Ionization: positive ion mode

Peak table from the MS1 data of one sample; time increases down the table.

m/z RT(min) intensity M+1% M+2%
189.926 7.57 1.4e1 - -
293.883 7.57 1.1e1 - -
223.989 7.57 8.1e0 - -
106.912 7.57 6.1e0 - -
109.970 7.58 1.8e1 - -
179.068 7.58 1.2e1 - -
127.034 7.58 5.1e0 - -
100.958 7.60 3.0e1 - -
103.964 7.60 8.0e0 - -
693.276 7.60 6.1e0 - -
482.831 7.60 5.1e0 - -
102.504 7.62 1.7e1 - -
142.965 7.62 1.6e1 - -
390.982 7.62 9.1e0 - -
329.814 7.62 7.1e0 - -
677.249 7.63 2.5e1 - -
119.955 7.63 2.2e1 - -
185.925 7.63 2.1e1 - -
111.970 7.63 1.0e1 - -
676.269 7.63 8.1e0 - -
158.000 7.65 1.8e1 - -
147.944 7.67 1.8e1 - -
245.871 7.67 1.6e1 - -
106.906 7.67 9.1e0 - -
163.964 7.67 5.1e0 - -
182.961 7.69 3.4e1 - -
571.252 7.69 2.2e1 - -
149.931 7.69 1.8e1 - -
103.961 7.69 1.7e1 - -
252.860 7.69 1.5e1 - -
153.125 7.69 1.4e1 - -
102.086 7.69 7.9e0 - -
649.237 7.70 6.1e0 - -
185.982 7.72 1.9e1 - -
127.969 7.72 6.1e0 - -
135.970 7.74 3.5e1 - -
156.977 7.74 2.2e1 - -
306.883 7.74 1.5e1 - -
291.889 7.74 1.3e1 - -
185.922 7.75 2.7e1 - -
391.281 7.75 1.7e1 - -
189.929 7.75 1.4e1 - -
109.514 7.75 6.1e0 - -
101.312 7.75 6.1e0 - -
126.966 7.77 1.8e1 - -
156.994 7.77 1.5e1 - -
241.880 7.77 1.4e1 - -
181.923 7.79 2.0e1 - -
155.003 7.79 1.5e1 - -
187.921 7.82 4.2e1 - -
101.096 7.82 6.1e0 - -
184.925 7.84 2.8e1 - -
181.928 7.84 1.8e1 - -
189.926 7.84 1.8e1 - -
116.970 7.84 1.6e1 - -
159.969 7.84 1.3e1 - -
302.850 7.84 1.2e1 - -
211.430 7.84 1.1e1 - -
144.962 7.84 1.0e1 - -
171.147 7.84 9.1e0 - -
131.969 7.84 7.1e0 - -
408.985 7.86 3.9e1 - -
231.052 7.86 2.0e1 - -
158.004 7.86 1.9e1 - -
155.971 7.86 1.9e1 - -
142.988 7.87 3.5e1 - -
518.100 7.87 1.8e1 - -
223.984 7.87 1.4e1 - -
133.929 7.87 1.1e1 - -
103.009 7.87 6.1e0 - -
179.068 7.89 1.1e1 - -
250.862 7.89 1.0e1 - -
199.179 7.89 9.1e0 - -
135.926 7.89 7.1e0 - -
108.515 7.91 1.9e1 - -
559.131 7.91 1.3e1 - -
174.955 7.92 1.3e1 - -
483.215 7.92 1.0e1 - -
185.987 7.94 2.0e1 - -
118.959 7.94 1.3e1 - -
195.914 7.94 5.1e0 - -
179.993 7.94 4.1e0 - -
391.281 7.96 1.2e1 - -
112.516 7.96 1.2e1 - -
564.133 7.96 1.0e1 - -
161.969 7.96 1.0e1 - -
113.016 7.96 8.4e0 - -
111.970 7.97 1.0e1 - -
187.924 7.99 3.7e1 - -
149.933 7.99 2.3e1 - -
231.046 7.99 1.9e1 - -
236.940 7.99 1.3e1 - -
102.008 7.99 1.3e1 - -
126.965 8.01 1.6e1 - -
103.957 8.01 1.0e1 - -
100.081 8.03 9.1e0 - -
149.026 8.04 9.1e0 - -
523.111 8.06 3.3e1 - -
519.110 8.06 3.3e1 - -
178.991 8.06 2.9e1 - -
147.939 8.06 2.4e1 - -
304.847 8.06 1.5e1 - -
322.984 8.06 1.2e1 - -
387.964 8.06 1.1e1 - -
128.030 8.06 9.1e0 - -
284.908 8.06 8.1e0 - -
176.961 8.06 6.1e0 - -
522.112 8.08 2.1e1 - -
284.892 8.09 6.3e0 - -
156.987 8.11 1.8e1 - -
223.062 8.11 8.1e0 - -
124.959 8.13 2.0e1 - -
101.073 8.13 1.6e1 - -
245.883 8.13 1.4e1 - -
106.911 8.13 8.1e0 - -
187.924 8.14 3.9e1 - -
114.966 8.14 3.1e1 - -
153.125 8.14 1.5e1 - -
189.921 8.16 2.2e1 - -
202.921 8.16 6.1e0 - -
243.882 8.18 2.8e1 - -
182.959 8.18 2.6e1 - -
317.047 8.20 4.2e1 - -
142.990 8.20 3.4e1 - -
127.038 8.20 2.5e1 - -
267.896 8.20 2.1e1 - -
155.969 8.20 1.2e1 - -
116.971 8.21 1.5e1 - -
201.006 8.21 6.1e0 - -
101.069 8.23 1.3e1 - -
158.005 8.25 1.6e1 - -
179.989 8.26 6.1e0 - -
108.962 8.28 3.1e1 - -
100.955 8.28 3.0e1 - -
153.960 8.28 1.8e1 - -
245.878 8.30 1.8e1 - -
253.855 8.30 7.1e0 - -
307.088 8.30 7.1e0 - -
187.924 8.31 4.1e1 - -
228.194 8.31 2.2e1 - -
174.959 8.31 9.3e0 - -
135.969 8.33 2.9e1 - -
128.951 8.35 3.2e1 - -
185.925 8.35 3.1e1 - -
178.988 8.37 2.3e1 - -
181.925 8.38 3.0e1 - -
155.002 8.38 1.9e1 - -
189.926 8.38 1.6e1 - -
281.050 8.38 1.6e1 - -
128.033 8.38 1.0e1 - -
284.905 8.38 9.1e0 - -
125.966 8.40 3.7e1 - -
112.957 8.40 3.4e1 - -
184.926 8.40 2.7e1 - -
156.976 8.40 2.2e1 - -
301.850 8.40 1.6e1 - -
244.885 8.40 1.3e1 - -
100.225 8.40 9.8e0 - -
103.960 8.42 1.2e1 - -
304.854 8.43 2.1e1 - -
183.924 8.43 1.9e1 - -
133.931 8.43 9.1e0 - -
101.108 8.43 8.2e0 - -
100.139 8.43 7.1e0 - -
153.129 8.45 1.0e1 - -
147.935 8.47 2.6e1 - -
146.955 8.47 1.0e1 - -
108.906 8.47 9.1e0 - -
149.019 8.47 8.1e0 - -
106.908 8.47 8.1e0 - -
147.931 8.48 3.0e1 - -
185.923 8.48 2.8e1 - -
223.981 8.48 1.3e1 - -
109.511 8.48 1.2e1 - -
100.441 8.48 9.1e0 - -
114.971 8.50 2.5e1 - -
181.922 8.50 2.2e1 - -
149.931 8.50 2.1e1 - -
153.960 8.50 1.7e1 - -
149.986 8.50 7.1e0 - -
243.883 8.52 3.4e1 - -
284.909 8.54 1.5e1 - -
127.966 8.54 6.1e0 - -
185.988 8.55 1.8e1 - -
155.971 8.55 9.1e0 - -
154.965 8.57 3.8e1 - -
223.062 8.57 2.6e1 - -
112.515 8.59 1.1e1 - -
149.022 8.59 8.7e0 - -
101.094 8.59 7.9e0 - -
182.960 8.60 3.5e1 - -
128.952 8.60 2.7e1 - -
308.880 8.62 8.1e0 - -
102.948 8.62 7.1e0 - -
392.291 8.64 9.5e0 - -
391.277 8.65 1.7e1 - -
158.000 8.67 1.7e1 - -
223.988 8.67 1.2e1 - -
211.432 8.67 9.1e0 - -
387.166 8.69 1.4e1 - -
244.884 8.69 1.3e1 - -
116.968 8.71 1.9e1 - -
178.994 8.72 2.3e1 - -
156.989 8.72 1.5e1 - -
110.976 8.72 1.2e1 - -
100.087 8.72 1.1e1 - -
496.226 8.72 1.0e1 - -
181.926 8.74 2.8e1 - -
153.962 8.74 1.8e1 - -
113.014 8.74 6.1e0 - -
332.831 8.74 6.1e0 - -
293.876 8.76 1.5e1 - -
100.187 8.76 1.0e1 - -
241.881 8.77 2.7e1 - -
109.967 8.77 2.0e1 - -
130.965 8.79 2.3e1 - -
149.935 8.79 1.8e1 - -
128.027 8.79 8.1e0 - -
268.896 8.79 6.1e0 - -
158.003 8.81 2.0e1 - -
118.963 8.81 1.5e1 - -
306.889 8.81 1.2e1 - -
182.962 8.82 3.4e1 - -
297.077 8.82 2.5e1 - -
185.924 8.82 2.3e1 - -
181.923 8.82 2.3e1 - -
176.956 8.82 9.1e0 - -
119.957 8.84 2.4e1 - -
117.932 8.84 1.4e1 - -
128.032 8.84 1.4e1 - -
133.933 8.84 9.1e0 - -
185.980 8.86 1.7e1 - -
163.967 8.86 5.3e0 - -
304.848 8.88 1.4e1 - -
211.427 8.88 8.1e0 - -
391.284 8.89 1.5e1 - -
259.850 8.89 1.3e1 - -
153.126 8.89 1.1e1 - -
171.150 8.89 1.1e1 - -
165.980 8.89 6.1e0 - -
111.520 8.91 2.4e1 - -
113.012 8.91 2.1e1 - -
114.960 8.91 2.0e1 - -
126.969 8.91 1.7e1 - -
159.963 8.91 1.5e1 - -
111.968 8.91 1.3e1 - -
112.517 8.91 1.2e1 - -
281.052 8.91 1.1e1 - -
102.008 8.91 1.1e1 - -
109.511 8.91 8.1e0 - -
125.964 8.93 3.8e1 - -
178.991 8.93 2.5e1 - -
128.954 8.93 2.2e1 - -
300.856 8.94 1.5e1 - -
184.924 8.96 2.6e1 - -
223.986 8.98 1.5e1 - -
102.003 8.98 6.1e0 - -
101.065 8.99 1.4e1 - -
103.962 8.99 1.3e1 - -
298.857 8.99 1.3e1 - -
100.955 9.01 2.7e1 - -
245.880 9.01 1.9e1 - -
293.882 9.01 1.3e1 - -
161.966 9.01 7.1e0 - -
241.885 9.03 2.1e1 - -
118.957 9.03 1.4e1 - -
250.859 9.03 1.2e1 - -
178.990 9.05 2.4e1 - -
297.083 9.05 2.3e1 - -
425.131 9.06 2.6e1 - -
482.092 9.06 1.8e1 - -
483.102 9.06 1.0e1 - -
185.922 9.08 2.9e1 - -
236.939 9.08 1.2e1 - -
155.969 9.08 1.2e1 - -
135.971 9.10 2.6e1 - -
171.145 9.10 9.1e0 - -
472.245 9.10 7.1e0 - -
211.429 9.11 1.2e1 - -
147.064 9.11 9.1e0 - -
140.996 9.13 4.1e1 - -
385.161 9.13 2.0e1 - -
147.930 9.13 1.8e1 - -
301.854 9.13 1.5e1 - -
153.957 9.13 1.4e1 - -
186.922 9.13 1.4e1 - -
174.961 9.13 1.1e1 - -
102.126 9.13 6.1e0 - -
282.221 9.13 5.3e0 - -
415.125 9.15 1.7e1 - -
291.882 9.15 1.3e1 - -
108.960 9.17 2.0e1 - -
116.964 9.17 1.8e1 - -
321.036 9.17 1.6e1 - -
875.264 9.17 1.3e1 - -
110.974 9.17 1.3e1 - -
202.422 9.17 9.7e0 - -
392.289 9.17 7.1e0 - -
589.024 9.18 2.0e1 - -
189.927 9.18 1.8e1 - -
263.092 9.18 1.4e1 - -
183.925 9.18 1.3e1 - -
455.213 9.18 8.1e0 - -
222.047 9.20 3.9e1 - -
409.165 9.20 3.7e1 - -
513.055 9.20 2.5e1 - -
178.986 9.20 2.5e1 - -
102.090 9.20 2.1e1 - -
433.237 9.20 1.8e1 - -
415.630 9.20 1.4e1 - -
155.965 9.20 1.2e1 - -
440.087 9.20 9.1e0 - -
135.927 9.20 8.1e0 - -
284.896 9.20 7.1e0 - -
187.922 9.22 3.8e1 - -
202.987 9.22 3.3e1 - -
172.974 9.22 3.0e1 - -
194.995 9.22 2.2e1 - -
591.019 9.22 2.0e1 - -
181.926 9.22 1.7e1 - -
119.052 9.22 1.1e1 - -
293.026 9.22 9.1e0 - -
609.220 9.22 6.4e0 - -
124.959 9.23 1.8e1 - -
129.055 9.23 8.1e0 - -
100.310 9.23 8.1e0 - -
149.938 9.27 1.7e1 - -
139.988 9.28 4.3e1 - -
154.963 9.28 3.4e1 - -
250.859 9.28 1.2e1 - -
263.891 9.28 8.1e0 - -
252.857 9.30 9.1e0 - -
100.957 9.32 2.7e1 - -
126.966 9.32 1.9e1 - -
265.871 9.32 1.5e1 - -
103.964 9.32 1.3e1 - -
304.840 9.34 1.2e1 - -
306.887 9.34 1.2e1 - -
130.965 9.37 2.3e1 - -
108.517 9.37 1.7e1 - -
293.882 9.37 1.1e1 - -
262.146 9.37 1.0e1 - -
153.954 9.39 1.7e1 - -
101.073 9.39 1.1e1 - -
100.320 9.39 1.1e1 - -
112.955 9.40 2.8e1 - -
112.514 9.40 8.1e0 - -
187.979 9.40 7.6e0 - -
116.968 9.42 1.6e1 - -
330.852 9.42 5.1e0 - -
144.967 9.44 1.6e1 - -
103.961 9.44 8.9e0 - -
118.958 9.45 1.4e1 - -
149.022 9.45 1.2e1 - -
109.512 9.45 1.1e1 - -
128.030 9.45 9.1e0 - -
245.878 9.47 1.7e1 - -
144.964 9.47 1.1e1 - -
100.919 9.47 5.9e0 - -
100.205 9.47 5.4e0 - -
291.884 9.49 2.1e1 - -
183.925 9.49 1.7e1 - -
250.863 9.49 1.2e1 - -
146.958 9.49 1.0e1 - -
260.877 9.49 9.1e0 - -
241.884 9.51 2.4e1 - -
155.002 9.51 1.5e1 - -
171.144 9.51 9.1e0 - -
108.906 9.51 9.0e0 - -
188.981 9.51 7.6e0 - -
100.652 9.51 6.1e0 - -
108.960 9.52 2.4e1 - -
178.990 9.52 2.0e1 - -
300.864 9.52 1.4e1 - -
301.855 9.52 1.1e1 - -
149.986 9.52 8.1e0 - -
114.962 9.54 2.6e1 - -
302.861 9.54 1.3e1 - -
133.931 9.54 8.1e0 - -
119.959 9.56 2.6e1 - -
149.934 9.56 2.3e1 - -
108.515 9.56 1.8e1 - -
106.906 9.56 1.3e1 - -
185.924 9.59 2.8e1 - -
297.083 9.59 2.0e1 - -
267.895 9.59 1.4e1 - -
124.959 9.61 1.5e1 - -
102.125 9.61 8.1e0 - -
243.881 9.62 3.9e1 - -
142.990 9.62 2.5e1 - -
108.963 9.62 2.2e1 - -
101.237 9.62 5.1e0 - -
112.958 9.66 3.4e1 - -
223.982 9.66 1.3e1 - -
100.225 9.66 8.9e0 - -
103.965 9.66 6.1e0 - -
184.926 9.68 2.3e1 - -
126.963 9.68 1.1e1 - -
100.085 9.68 8.6e0 - -
153.963 9.69 1.5e1 - -
